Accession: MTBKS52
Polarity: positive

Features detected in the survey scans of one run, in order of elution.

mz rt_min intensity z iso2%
102.018 0.69 8.1e0 - -
412.917 0.70 6.4e1 - -
482.848 0.70 3.1e1 - -
203.913 0.70 2.0e1 - -
269.943 0.71 5.9e1 - -
525.895 0.71 5.4e1 - -
613.862 0.71 5.3e1 - -
612.871 0.71 4.7e1 - -
498.903 0.71 4.6e1 - -
702.780 0.71 4.2e1 - -
497.901 0.71 3.6e1 - -
529.871 0.71 3.5e1 - -
445.823 0.71 3.2e1 - -
123.041 0.71 3.0e1 - -
132.997 0.71 2.8e1 - -
558.854 0.71 2.3e1 - -
110.315 0.71 2.3e1 - -
110.540 0.71 2.2e1 - -
714.757 0.71 1.4e1 - -
110.262 0.71 1.0e1 - -
124.037 0.71 7.7e0 - -
255.937 0.72 6.8e1 - -
112.964 0.72 5.6e1 - -
528.872 0.72 4.1e1 - -
584.882 0.72 3.3e1 - -
116.985 0.72 2.6e1 - -
899.787 0.72 2.1e1 - -
105.003 0.72 2.1e1 - -
524.887 0.73 5.9e1 - -
100.023 0.73 4.4e1 - -
149.953 0.74 3.1e1 - -
832.643 0.77 6.8e1 - -
1302.425 0.78 6.1e1 - -
1218.463 0.78 5.4e1 - -
410.846 0.78 5.2e1 - -
527.763 0.78 5.1e1 - -
936.546 0.79 6.3e1 - -
1352.387 0.79 6.2e1 - -
1017.529 0.79 5.3e1 - -
1064.498 0.79 5.2e1 - -
1072.504 0.79 4.9e1 - -
214.844 0.80 6.5e1 - -
196.871 0.82 6.4e1 - -
312.823 0.83 3.5e1 - -
120.063 0.85 4.1e1 - -
173.016 0.85 8.1e0 - -
118.082 0.86 4.5e1 - -
277.023 0.88 1.8e1 - -
166.916 0.89 1.7e1 - -
161.089 0.92 6.7e1 - -
324.056 0.94 5.7e1 - -
546.120 0.94 1.7e1 - -
441.096 0.95 6.5e1 - -
109.028 0.95 5.1e1 - -
115.036 0.95 3.6e1 - -
448.161 0.95 3.5e1 - -
204.084 0.95 2.9e1 - -
143.028 0.95 1.9e1 - -
136.060 0.96 5.0e1 - -
134.042 0.96 4.5e1 - -
264.021 0.96 3.9e1 - -
525.658 0.96 3.4e1 - -
219.094 0.96 3.1e1 - -
477.154 0.96 1.9e1 - -
370.068 0.96 1.6e1 - -
133.057 0.96 6.0e1 - -
217.126 0.96 4.7e1 - -
740.158 0.96 3.4e1 - -
354.097 0.96 3.0e1 - -
174.075 0.96 2.9e1 - -
305.137 0.96 1.6e1 - -
836.123 0.97 6.1e1 - -
275.988 0.97 6.0e1 - -
337.081 0.97 5.8e1 - -
673.164 0.98 6.3e1 - -
859.115 0.98 4.8e1 1 -
797.117 0.98 3.6e1 - -
455.020 0.98 2.2e1 - -
138.051 0.99 3.1e1 - -
553.050 1.00 2.4e1 - -
396.027 1.01 5.9e1 - -
501.041 1.01 3.7e1 - -
367.990 1.01 2.5e1 - -
233.981 1.01 1.2e1 - -
518.989 1.01 1.0e1 - -
291.017 1.03 1.9e1 - -
184.077 1.03 1.3e1 - -
113.963 1.06 2.4e1 - -
531.056 1.07 1.6e1 - -
247.955 1.07 8.0e0 - -
321.964 1.11 3.8e1 - -
127.036 1.11 1.8e1 - -
349.990 1.11 1.2e1 - -
145.045 1.11 1.0e1 - -
277.027 1.12 5.5e1 - -
157.013 1.12 3.8e1 - -
396.030 1.12 2.9e1 - -
189.039 1.12 2.3e1 - -
231.971 1.12 1.6e1 - -
261.043 1.12 3.3e1 - -
